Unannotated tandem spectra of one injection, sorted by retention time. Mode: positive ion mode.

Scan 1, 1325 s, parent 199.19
69.8920 (11)
83.0275 (12)
83.9220 (11)
97.0494 (13)
100.0754 (11)
112.0543 (11)
124.8962 (11)
138.9048 (11)
153.0627 (28)
157.1391 (17)
167.0022 (12)
171.0382 (13)
181.0269 (100)
181.9442 (25)

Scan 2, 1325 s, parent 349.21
261.1272 (3)
274.9689 (3)
285.1931 (7)
290.9429 (5)
295.1983 (21)
303.0958 (13)
305.0957 (4)
306.7694 (3)
307.2916 (4)
313.0441 (12)
321.1549 (4)
330.1487 (5)
331.0965 (100)
331.9993 (8)

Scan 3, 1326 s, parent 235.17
135.1248 (8)
153.0592 (18)
163.0231 (11)
164.2137 (6)
165.0054 (11)
174.9821 (22)
177.2248 (6)
179.1030 (77)
189.1759 (32)
193.1792 (22)
199.1628 (16)
206.8942 (18)
217.0697 (100)
218.1611 (15)

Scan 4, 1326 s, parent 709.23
324.2273 (47)
340.4150 (40)
360.3343 (69)
489.9355 (50)
549.2852 (38)
563.1562 (49)
587.3143 (68)
621.2709 (36)
649.1860 (50)
650.7213 (72)
671.3782 (62)
672.8843 (37)
690.9753 (78)
691.5805 (100)

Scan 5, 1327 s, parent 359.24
242.1879 (5)
253.1577 (5)
257.2799 (10)
275.2125 (5)
299.2327 (12)
303.2347 (7)
313.1255 (25)
314.2191 (16)
315.0398 (10)
323.0466 (12)
331.2770 (5)
340.3429 (12)
341.2336 (100)
342.1401 (14)

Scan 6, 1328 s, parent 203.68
125.9431 (81)
138.0460 (13)
144.0341 (5)
158.1318 (7)
160.0457 (6)
160.9512 (14)
162.0143 (13)
163.1313 (9)
167.8650 (35)
175.0122 (17)
176.1507 (6)
185.0332 (21)
186.0260 (100)
186.8951 (8)

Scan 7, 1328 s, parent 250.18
172.1210 (5)
180.1124 (5)
181.9232 (5)
189.9674 (5)
192.0923 (5)
204.0690 (22)
206.0225 (8)
208.2301 (9)
209.1473 (9)
213.9892 (5)
217.9961 (14)
222.1349 (16)
232.0916 (100)
233.1432 (16)

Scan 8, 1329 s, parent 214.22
70.9838 (8)
72.0612 (7)
125.0157 (9)
127.9660 (10)
140.1234 (6)
144.1605 (11)
154.9196 (10)
172.0892 (52)
172.8744 (49)
185.9633 (10)
195.9657 (100)
197.0873 (10)
198.1386 (8)
198.9949 (9)

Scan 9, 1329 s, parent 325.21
265.1164 (6)
268.0558 (21)
269.1888 (100)
279.2195 (6)
281.2444 (6)
283.1265 (8)
289.2163 (10)
297.0257 (5)
307.1284 (36)
308.0809 (7)
325.2083 (20)

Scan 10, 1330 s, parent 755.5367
543.4899 (16)
572.2487 (13)
594.1967 (6)
633.5048 (7)
637.3245 (9)
672.8240 (6)
695.3128 (8)
696.4057 (100)
697.3218 (10)
737.1246 (49)
738.0159 (7)
738.6309 (7)
741.1392 (12)
745.6447 (11)

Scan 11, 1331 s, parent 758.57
253.0131 (17)
466.3077 (30)
526.7289 (36)
567.0507 (23)
592.0077 (27)
609.9463 (43)
630.3516 (17)
638.0030 (17)
683.4103 (37)
699.3095 (26)
700.5320 (16)
714.4048 (17)
740.4431 (100)
741.2899 (28)

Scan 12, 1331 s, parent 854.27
479.4760 (47)
494.3800 (13)
577.7887 (100)
679.7429 (22)
688.4939 (16)
692.2456 (32)
726.5153 (35)
728.2987 (7)
792.2345 (32)
804.2899 (15)
811.1906 (70)
823.4331 (34)
835.9510 (52)

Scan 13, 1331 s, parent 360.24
220.1842 (6)
244.2450 (6)
299.1562 (7)
300.1994 (8)
301.1784 (7)
314.3684 (10)
315.0748 (17)
316.2129 (7)
317.9969 (7)
323.9193 (7)
332.0351 (7)
341.1253 (10)
342.1299 (100)
343.1833 (13)

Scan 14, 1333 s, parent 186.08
125.9368 (20)
126.9622 (7)
138.0824 (9)
140.0503 (6)
142.0390 (3)
143.9269 (23)
156.0185 (3)
158.0181 (7)
167.9570 (100)

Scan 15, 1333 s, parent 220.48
135.0946 (10)
149.9472 (8)
174.1085 (19)
176.1552 (19)
177.2108 (34)
178.0763 (34)
179.0596 (27)
192.1115 (14)
193.1141 (19)
202.0027 (100)
203.0317 (66)
204.1629 (39)
205.0832 (8)
206.1072 (13)

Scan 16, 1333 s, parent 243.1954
120.8932 (3)
161.0855 (4)
165.1204 (3)
185.0269 (4)
187.1435 (13)
196.9988 (6)
200.0951 (11)
202.1316 (6)
207.0638 (5)
212.1195 (4)
215.1622 (26)
225.0300 (100)
226.0289 (28)
234.0244 (6)

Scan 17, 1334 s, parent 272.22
89.8723 (100)
160.1786 (3)
169.1467 (4)
212.1744 (15)
212.9896 (3)
228.0566 (4)
230.2458 (6)
239.7984 (6)
244.2149 (15)
251.8076 (3)
254.0805 (44)
255.1140 (11)
257.2424 (5)

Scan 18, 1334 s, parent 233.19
94.8632 (4)
149.1259 (5)
163.1202 (9)
173.2075 (9)
173.9529 (4)
177.0681 (28)
186.9646 (8)
187.9685 (5)
189.1416 (17)
191.0532 (29)
191.9234 (5)
205.1768 (100)
215.1549 (48)
216.0177 (10)

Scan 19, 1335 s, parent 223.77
120.9647 (18)
163.0453 (27)
164.0786 (20)
165.0069 (38)
167.0249 (15)
176.9279 (57)
178.0610 (20)
179.8928 (12)
182.0479 (13)
182.8336 (50)
195.1056 (14)
205.0869 (100)
206.0323 (68)
206.9610 (22)

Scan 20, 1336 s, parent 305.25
163.1282 (12)
199.2040 (6)
241.1540 (6)
243.0507 (6)
245.0709 (9)
259.1504 (14)
261.2287 (9)
262.2372 (4)
263.3140 (4)
269.0503 (16)
273.2166 (3)
277.1071 (5)
287.1620 (100)
288.1887 (9)

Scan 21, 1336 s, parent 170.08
81.9681 (4)
100.0598 (4)
109.9465 (17)
110.9021 (19)
111.9167 (4)
124.1389 (5)
124.9328 (6)
127.9328 (52)
129.0123 (7)
142.0379 (7)
151.9827 (100)
152.9450 (12)

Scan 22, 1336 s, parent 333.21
203.2139 (4)
233.1408 (6)
247.0886 (6)
269.3173 (4)
273.1406 (6)
275.2929 (4)
287.1596 (14)
288.2021 (7)
289.0913 (7)
291.1694 (6)
297.2219 (12)
304.9619 (5)
315.1039 (100)

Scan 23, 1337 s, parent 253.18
123.1489 (9)
151.0137 (46)
164.0733 (6)
175.1134 (4)
197.0229 (38)
207.1192 (17)
211.0347 (8)
217.1083 (10)
221.0494 (5)
225.1274 (16)
235.0382 (100)
236.0431 (12)
238.1661 (6)
253.1825 (41)

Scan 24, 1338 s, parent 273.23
89.9678 (100)
91.0010 (22)
185.0328 (9)
189.0996 (8)
199.0260 (10)
210.9980 (9)
213.2167 (10)
214.0468 (21)
227.1339 (11)
228.0997 (22)
231.0262 (9)
245.0627 (20)
255.1742 (81)
256.1026 (12)

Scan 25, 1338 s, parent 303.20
175.0911 (8)
185.1623 (8)
187.2077 (7)
197.1850 (7)
211.1246 (6)
229.1740 (6)
243.1858 (13)
257.1448 (18)
259.1785 (10)
267.1295 (18)
271.0012 (9)
275.1683 (7)
285.1583 (100)
286.0866 (11)

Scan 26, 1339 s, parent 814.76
340.2477 (29)
430.2782 (33)
464.3647 (28)
493.2452 (27)
535.4268 (34)
596.0013 (59)
701.0030 (72)
724.4969 (37)
754.6689 (47)
760.1432 (58)
770.3771 (47)
782.4667 (77)
796.2323 (100)
796.8338 (62)

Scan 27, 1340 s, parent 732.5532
320.3642 (41)
342.3017 (46)
398.8124 (100)
476.0237 (49)
494.4906 (77)
563.4296 (53)
604.5133 (70)
650.9490 (40)
688.3262 (96)
688.8950 (90)
701.3396 (40)
702.5007 (58)
714.4829 (60)
715.5256 (69)

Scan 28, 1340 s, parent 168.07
96.0172 (6)
98.0323 (8)
121.9811 (3)
123.9028 (18)
125.0448 (13)
125.8754 (100)
126.9792 (8)
137.9574 (21)
139.9643 (16)
149.8968 (31)
151.0560 (7)

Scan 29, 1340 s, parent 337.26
255.1355 (4)
273.2872 (7)
277.0783 (12)
278.2422 (6)
291.1068 (20)
292.2586 (4)
294.0313 (3)
295.1802 (7)
301.0898 (13)
307.1695 (4)
309.1899 (3)
319.0909 (100)
320.1076 (6)

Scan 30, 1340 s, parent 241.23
163.0349 (3)
183.0149 (3)
185.2311 (8)
195.2220 (16)
196.1285 (4)
197.0221 (7)
199.0521 (16)
205.1383 (17)
209.1864 (10)
213.0946 (16)
222.9982 (100)
224.2451 (15)
227.2065 (6)

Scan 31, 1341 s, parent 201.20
74.0466 (13)
87.9223 (100)
89.0393 (45)
101.9456 (78)
103.0392 (69)
116.0347 (48)
130.9622 (14)
144.9566 (25)
158.1886 (16)
159.1024 (45)
160.0186 (25)
173.0221 (50)
183.0416 (90)
183.8900 (32)

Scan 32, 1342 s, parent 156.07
59.9100 (5)
73.0503 (6)
96.1138 (5)
96.9999 (4)
100.0909 (4)
109.9698 (53)
110.9314 (7)
113.0290 (3)
113.9381 (88)
128.0788 (10)
137.9385 (100)
139.0551 (9)

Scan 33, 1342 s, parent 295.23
149.1842 (16)
207.1606 (6)
222.9748 (6)
234.2365 (6)
235.1730 (6)
241.2361 (11)
249.0345 (19)
249.9104 (7)
253.2168 (7)
259.2430 (17)
267.1356 (7)
276.2661 (8)
277.0346 (100)
278.0230 (14)

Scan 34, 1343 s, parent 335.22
205.0477 (6)
253.0765 (6)
271.0630 (10)
275.1630 (5)
277.1881 (5)
289.1846 (14)
290.0106 (7)
291.0849 (10)
293.0160 (8)
299.2261 (9)
307.2071 (6)
308.2114 (6)
317.0370 (100)
318.1575 (8)

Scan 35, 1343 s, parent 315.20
187.0082 (10)
212.2391 (5)
225.2356 (5)
241.0206 (17)
243.0320 (10)
255.1721 (9)
259.0861 (7)
269.1490 (12)
270.1957 (7)
271.1968 (7)
272.2019 (6)
287.0960 (13)
297.1060 (100)
298.1422 (14)

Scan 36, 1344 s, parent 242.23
142.1260 (9)
166.1549 (10)
172.1608 (22)
186.2021 (8)
196.1541 (22)
197.9181 (19)
198.7759 (20)
200.1504 (24)
210.1093 (13)
211.1327 (11)
214.1273 (26)
224.0259 (100)
224.9676 (42)
226.8533 (10)

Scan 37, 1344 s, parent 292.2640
174.1770 (4)
219.1754 (100)
221.0987 (4)
233.2178 (3)
246.1174 (9)
248.9787 (5)
250.0494 (5)
256.0514 (4)
264.1335 (6)
265.1432 (3)
274.1768 (41)
275.1807 (14)

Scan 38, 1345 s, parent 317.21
167.0198 (4)
184.9674 (6)
190.0417 (4)
205.0576 (5)
225.0886 (5)
253.1227 (4)
257.1903 (9)
271.2295 (19)
272.2027 (7)
275.2626 (4)
281.1146 (10)
285.2386 (9)
289.1236 (10)
299.0285 (100)

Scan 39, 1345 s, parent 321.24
193.1082 (4)
219.2518 (5)
239.1357 (6)
258.1381 (4)
261.1255 (9)
263.2380 (4)
275.0801 (10)
277.2167 (10)
279.0706 (5)
285.0798 (18)
289.1497 (8)
293.1682 (12)
303.0838 (100)
304.1132 (9)

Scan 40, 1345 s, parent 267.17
98.9543 (15)
154.8811 (13)
192.9716 (15)
207.1481 (7)
208.0189 (7)
209.1447 (11)
210.8771 (38)
221.1882 (9)
222.9146 (7)
225.0631 (15)
231.1997 (14)
235.1345 (11)
249.0695 (100)
249.9352 (11)

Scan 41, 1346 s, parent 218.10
125.9091 (38)
138.0006 (6)
144.9740 (9)
148.1431 (6)
168.0408 (63)
175.1930 (6)
176.0538 (26)
176.9981 (20)
182.1460 (12)
186.0056 (50)
190.0662 (15)
199.9850 (100)
201.1789 (10)
218.1005 (61)

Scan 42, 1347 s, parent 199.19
69.0616 (13)
80.9330 (12)
82.0785 (12)
82.9281 (22)
84.0544 (13)
95.0914 (19)
97.0150 (14)
98.0004 (12)
106.9887 (11)
138.9949 (13)
156.9826 (20)
163.0260 (19)
171.1399 (13)
181.0014 (100)

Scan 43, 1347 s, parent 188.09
84.0194 (5)
110.9103 (6)
126.0331 (62)
128.0405 (21)
142.0439 (22)
146.1486 (9)
146.9428 (7)
151.8573 (5)
155.9719 (6)
158.0240 (7)
159.0624 (5)
160.1870 (7)
169.9385 (100)
172.9803 (5)

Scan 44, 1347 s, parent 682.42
232.9169 (13)
391.0710 (18)
435.2837 (13)
486.9952 (13)
491.1194 (12)
533.1813 (19)
593.0874 (21)
601.8923 (31)
627.0678 (16)
639.2273 (17)
640.0148 (12)
647.5040 (13)
664.0807 (100)
664.7691 (37)

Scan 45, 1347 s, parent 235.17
122.9748 (7)
147.0123 (7)
161.0744 (9)
174.9650 (7)
176.0431 (8)
179.0680 (60)
189.1064 (35)
190.0255 (6)
193.1282 (29)
199.0702 (7)
203.1309 (8)
207.0237 (15)
217.0791 (100)
218.0634 (16)

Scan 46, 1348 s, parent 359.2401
276.2583 (2)
285.2809 (3)
297.1769 (3)
299.2001 (4)
303.2507 (2)
313.2737 (3)
316.2736 (2)
316.9985 (2)
323.2021 (11)
331.2006 (2)
340.3095 (5)
341.1243 (49)
342.0812 (7)
359.2374 (100)

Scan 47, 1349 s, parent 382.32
175.0604 (10)
264.8476 (9)
272.1835 (9)
294.2240 (10)
307.0883 (8)
308.8864 (11)
319.1481 (11)
321.9341 (9)
336.1277 (18)
337.1238 (23)
338.1371 (28)
346.1143 (11)
364.1279 (100)
364.9500 (47)

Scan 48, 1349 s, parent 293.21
161.1176 (7)
191.1145 (7)
205.0867 (7)
219.2759 (24)
220.2037 (32)
237.1758 (7)
247.0684 (23)
248.1037 (6)
249.1658 (10)
251.2579 (10)
257.2049 (10)
265.1394 (12)
275.1145 (100)
275.9760 (15)

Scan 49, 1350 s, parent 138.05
69.0351 (13)
82.0327 (3)
95.9319 (100)
96.9372 (25)
109.9702 (18)
120.0645 (37)
120.9537 (27)

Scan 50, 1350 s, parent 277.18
171.0375 (5)
173.2060 (9)
191.0726 (12)
193.0251 (5)
217.1111 (10)
218.1541 (5)
221.0990 (8)
231.1274 (18)
235.1681 (15)
241.0967 (8)
245.1486 (5)
249.1942 (16)
259.0841 (100)
260.1122 (8)

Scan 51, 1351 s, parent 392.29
148.8922 (69)
150.0029 (50)
279.8302 (13)
304.1906 (11)
310.3831 (8)
315.2687 (10)
318.2704 (10)
329.1044 (16)
346.0889 (18)
347.1575 (9)
364.1403 (25)
374.1184 (100)
375.1444 (21)
383.3381 (9)

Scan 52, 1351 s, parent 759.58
318.1346 (20)
383.0306 (15)
422.0336 (14)
544.5604 (21)
552.2462 (21)
557.1611 (46)
579.2423 (17)
599.2821 (12)
611.1656 (36)
636.9258 (19)
706.7466 (22)
716.0046 (28)
741.1945 (100)
750.3109 (31)

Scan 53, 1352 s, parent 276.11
138.0615 (8)
178.0592 (13)
202.1496 (12)
216.1591 (7)
218.0476 (7)
230.1500 (32)
231.1993 (11)
231.9902 (15)
234.1506 (30)
235.0271 (8)
244.2103 (10)
248.2160 (29)
258.2575 (100)
259.1108 (12)

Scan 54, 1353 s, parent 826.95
389.0387 (5)
515.4605 (8)
516.9442 (35)
646.4927 (20)
670.4534 (10)
703.4613 (23)
708.3987 (17)
757.9491 (7)
765.4521 (17)
783.5610 (18)
808.3019 (8)
809.2393 (100)

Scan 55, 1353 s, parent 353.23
137.1467 (7)
165.0727 (9)
193.1314 (15)
223.0997 (7)
227.1587 (8)
279.2218 (24)
297.0610 (8)
307.1229 (17)
308.1499 (12)
317.3955 (13)
325.3652 (12)
334.3758 (17)
335.0974 (100)
336.1243 (14)

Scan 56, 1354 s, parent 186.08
126.0546 (23)
127.0022 (10)
138.0583 (11)
140.0713 (6)
142.1642 (3)
143.9814 (29)
156.0577 (3)
158.0327 (5)
167.9718 (100)
170.8383 (4)

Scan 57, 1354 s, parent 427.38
268.1676 (8)
269.1675 (30)
282.1369 (7)
303.2204 (8)
312.0328 (8)
323.2536 (9)
355.2859 (7)
367.1835 (7)
384.1863 (7)
391.1285 (11)
392.3361 (7)
407.1285 (9)
409.1006 (100)
410.0327 (31)

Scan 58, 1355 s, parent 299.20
132.9752 (5)
211.0669 (8)
239.0978 (7)
240.0158 (6)
253.0913 (14)
255.1082 (10)
256.0883 (5)
257.2431 (8)
262.9193 (9)
267.0822 (9)
271.2575 (10)
280.2869 (5)
281.1082 (100)
282.0072 (11)

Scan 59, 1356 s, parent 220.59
164.0898 (17)
165.0148 (15)
175.0889 (15)
176.1391 (13)
176.9786 (12)
178.1457 (27)
178.9830 (20)
188.2394 (12)
192.1316 (22)
193.1919 (32)
202.0323 (100)
203.0624 (76)
204.0070 (23)
205.1056 (13)

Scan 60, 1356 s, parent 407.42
247.0376 (6)
299.1282 (4)
318.2606 (6)
319.1304 (10)
329.1266 (8)
337.0806 (6)
344.2098 (5)
346.9912 (9)
361.0936 (20)
363.1775 (5)
371.0452 (13)
379.2946 (6)
389.0671 (100)
390.0525 (32)

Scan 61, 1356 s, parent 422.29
281.3467 (13)
289.1284 (11)
299.1295 (56)
317.1957 (18)
325.1190 (11)
342.0477 (14)
375.8786 (10)
377.2007 (17)
377.9154 (11)
386.9756 (12)
391.1255 (14)
394.3252 (16)
404.0814 (100)
405.2084 (32)

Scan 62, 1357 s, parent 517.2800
255.2895 (22)
289.1978 (16)
343.1328 (16)
388.9202 (17)
395.2954 (15)
437.4739 (15)
454.6801 (16)
457.0895 (26)
471.8575 (18)
473.2047 (33)
481.2696 (72)
482.2194 (29)
499.1496 (100)
500.2198 (16)

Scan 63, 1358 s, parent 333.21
163.0391 (3)
241.1336 (4)
277.0048 (5)
287.0436 (8)
289.1382 (5)
297.2501 (7)
301.1989 (4)
305.1323 (9)
306.0919 (3)
315.1685 (100)
316.0630 (6)
317.2147 (5)

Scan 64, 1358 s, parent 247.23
107.0359 (5)
124.0313 (13)
176.0560 (11)
187.1716 (10)
201.0733 (13)
202.0246 (10)
204.1379 (5)
205.0037 (13)
215.1326 (6)
217.1344 (7)
219.0916 (17)
229.0862 (100)
230.1725 (18)
232.2888 (4)

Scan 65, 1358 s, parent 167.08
69.0571 (11)
96.9514 (4)
108.9267 (4)
124.1116 (7)
124.9736 (100)
126.0902 (17)
139.0442 (5)
148.9561 (50)
150.0654 (7)

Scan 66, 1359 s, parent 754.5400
330.0388 (3)
416.1412 (6)
549.3684 (4)
569.9269 (4)
571.4075 (23)
626.0881 (3)
691.9915 (3)
695.3545 (100)
712.3040 (5)
725.5943 (6)
734.3293 (7)
736.1561 (15)
737.0146 (18)
745.4909 (10)

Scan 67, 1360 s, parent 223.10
149.0479 (15)
153.0322 (6)
163.0006 (24)
165.1189 (5)
167.0707 (6)
176.9711 (65)
180.1285 (7)
180.9999 (10)
195.0092 (18)
204.0645 (7)
205.0445 (100)
206.1351 (15)
207.0896 (6)
208.0497 (13)

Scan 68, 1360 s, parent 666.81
307.0596 (31)
330.0260 (28)
387.9139 (16)
522.3052 (25)
579.2620 (29)
603.9951 (21)
613.1030 (27)
623.0601 (97)
631.3038 (23)
635.3260 (22)
638.9231 (59)
648.2830 (100)
648.9656 (35)
658.2346 (37)

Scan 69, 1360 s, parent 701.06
247.0440 (28)
402.1789 (42)
495.4115 (22)
529.3315 (19)
544.8940 (37)
581.2544 (26)
619.2225 (26)
621.2093 (53)
638.4067 (36)
639.3626 (56)
656.2278 (32)
657.2960 (41)
682.3675 (93)
683.1992 (100)

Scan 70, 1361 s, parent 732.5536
369.3114 (38)
394.1770 (34)
406.1819 (39)
496.4467 (51)
509.0861 (44)
606.1724 (42)
616.1539 (39)
626.2225 (53)
649.9850 (36)
662.1148 (42)
688.2800 (60)
692.4160 (100)
713.9872 (37)
715.3603 (43)

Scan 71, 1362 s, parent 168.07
95.9237 (4)
97.9857 (7)
107.9973 (7)
108.8971 (3)
122.0484 (5)
123.9507 (21)
124.8853 (4)
125.9847 (100)
126.9569 (10)
137.9573 (33)
140.0805 (10)
150.1366 (33)
150.8999 (5)

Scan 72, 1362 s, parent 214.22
85.1068 (5)
127.9669 (6)
130.0094 (100)
152.1411 (4)
158.1638 (26)
168.0037 (8)
172.0101 (12)
172.9674 (29)
182.1561 (5)
184.0034 (5)
186.0964 (9)
187.0751 (4)
196.0559 (30)
196.9801 (12)

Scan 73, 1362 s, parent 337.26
177.0197 (3)
184.9958 (8)
221.2098 (3)
277.2227 (8)
277.9479 (4)
283.2190 (4)
289.2691 (4)
291.1918 (15)
292.1245 (10)
293.0641 (6)
301.2089 (18)
309.2245 (9)
319.0802 (100)
320.2081 (11)

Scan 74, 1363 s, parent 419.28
247.1863 (5)
261.3006 (7)
291.1633 (8)
347.2643 (6)
355.3494 (5)
357.1967 (11)
358.3098 (5)
373.1397 (24)
375.1016 (6)
376.3314 (6)
377.8400 (15)
383.1909 (15)
401.1988 (100)
402.2065 (9)

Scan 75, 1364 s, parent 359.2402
139.9875 (11)
200.1543 (12)
228.2798 (10)
256.0565 (12)
274.2491 (18)
299.2568 (9)
301.9181 (10)
314.2037 (20)
316.2785 (12)
318.0804 (11)
323.9582 (11)
328.1371 (9)
342.1857 (100)
342.9997 (24)

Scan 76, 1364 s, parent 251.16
149.0560 (23)
151.0895 (4)
167.1269 (14)
177.0386 (9)
189.1940 (5)
191.0861 (13)
195.1956 (5)
205.2425 (19)
206.1337 (8)
207.1568 (7)
209.2380 (8)
223.0772 (10)
233.0501 (100)
234.0903 (14)

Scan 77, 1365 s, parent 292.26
218.0490 (8)
219.1399 (100)
233.0620 (5)
246.1127 (4)
248.1953 (6)
264.1205 (7)
274.1742 (27)
275.1949 (9)

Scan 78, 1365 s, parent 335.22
163.0303 (3)
181.0640 (3)
246.1201 (3)
253.1855 (3)
261.1397 (5)
274.9760 (8)
289.0876 (6)
291.0887 (6)
299.1227 (15)
303.1700 (8)
307.1231 (8)
308.0476 (5)
317.0864 (100)
318.2198 (6)

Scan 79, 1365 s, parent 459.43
183.7779 (5)
263.2194 (8)
312.1519 (5)
317.1710 (4)
360.3168 (8)
385.3244 (8)
398.2234 (5)
412.9325 (12)
413.4559 (9)
423.1682 (12)
427.1357 (5)
432.7457 (5)
441.0952 (100)
442.2198 (47)

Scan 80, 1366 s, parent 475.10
347.1965 (4)
383.3244 (4)
403.2255 (4)
411.1601 (7)
412.2631 (5)
415.2513 (4)
429.2273 (11)
430.1491 (7)
431.4460 (13)
439.1640 (13)
442.1015 (5)
456.0582 (21)
457.0737 (100)
458.1003 (7)

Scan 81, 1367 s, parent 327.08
153.0709 (9)
215.0658 (52)
227.9917 (27)
229.1401 (28)
232.9872 (80)
251.0903 (17)
281.1010 (16)
282.2945 (8)
291.1211 (20)
295.1118 (10)
297.2535 (10)
308.3210 (9)
309.1138 (100)
310.1139 (11)

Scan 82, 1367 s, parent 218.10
126.0412 (31)
138.0034 (10)
147.0137 (6)
148.1681 (5)
168.0327 (55)
175.1429 (11)
176.1209 (22)
177.0839 (12)
181.9863 (8)
186.0462 (30)
189.2032 (5)
190.0099 (16)
200.0395 (100)
201.1770 (11)

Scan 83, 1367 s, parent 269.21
122.9104 (7)
135.0851 (4)
157.0912 (4)
181.0360 (6)
209.1115 (8)
210.2064 (6)
223.0516 (9)
225.0484 (6)
227.0021 (8)
233.1669 (12)
236.9010 (7)
241.1419 (12)
251.0267 (100)
251.8322 (11)

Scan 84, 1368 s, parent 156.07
59.9652 (4)
73.0568 (3)
95.9720 (11)
98.0756 (3)
109.9503 (41)
113.9020 (67)
124.0158 (6)
128.0193 (9)
137.9098 (100)
138.8434 (5)

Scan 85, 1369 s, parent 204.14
125.9900 (63)
138.1138 (10)
144.0649 (5)
148.1170 (5)
162.1363 (5)
167.9452 (36)
172.0776 (3)
176.1516 (5)
186.0279 (100)
189.0405 (54)

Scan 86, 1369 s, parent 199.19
81.9744 (11)
82.9931 (21)
83.9560 (13)
93.9433 (10)
96.1160 (10)
96.8998 (17)
108.0938 (11)
121.9876 (20)
139.1405 (17)
153.1157 (13)
156.9735 (31)
171.0108 (17)
181.0159 (100)
182.1532 (15)

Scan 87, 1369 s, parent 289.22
173.2143 (6)
187.1855 (28)
189.0274 (7)
199.1802 (7)
201.1279 (6)
215.1274 (7)
229.1688 (7)
243.2249 (20)
247.1503 (14)
253.1431 (12)
259.1713 (12)
261.1939 (12)
271.0404 (100)
272.1215 (16)

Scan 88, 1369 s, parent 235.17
161.0739 (9)
175.0112 (19)
176.0880 (4)
176.9244 (7)
179.0465 (66)
188.9690 (30)
191.0752 (5)
193.0487 (18)
193.9438 (7)
198.9896 (5)
205.2166 (5)
207.1711 (21)
217.0632 (100)
218.0263 (14)

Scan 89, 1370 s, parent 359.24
185.1886 (6)
227.0509 (5)
231.2509 (6)
251.1741 (8)
299.1223 (8)
301.3250 (7)
314.1252 (7)
315.2434 (11)
318.2060 (6)
323.1453 (8)
331.2099 (6)
340.2424 (7)
341.0933 (100)
342.2611 (6)

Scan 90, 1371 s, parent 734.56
334.0006 (19)
376.2466 (42)
460.1472 (29)
480.3693 (46)
494.2340 (24)
596.2769 (59)
606.9966 (59)
670.1600 (26)
688.1786 (29)
695.8018 (66)
698.7399 (62)
715.8779 (54)
716.5864 (100)
717.4078 (25)

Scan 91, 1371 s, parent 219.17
175.1901 (4)
177.0101 (10)
191.1796 (3)
201.0836 (15)
202.1296 (6)
203.1617 (100)

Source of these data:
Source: Spheciospongia vesparium
Mass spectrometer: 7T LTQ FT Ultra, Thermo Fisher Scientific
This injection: treatment: inhalant reef water; material: seawater dissolved organic matter extract; method: reverse phase LC, positive ESI, FT-ICR; setting: near-shore hard bottom reef
Dataset: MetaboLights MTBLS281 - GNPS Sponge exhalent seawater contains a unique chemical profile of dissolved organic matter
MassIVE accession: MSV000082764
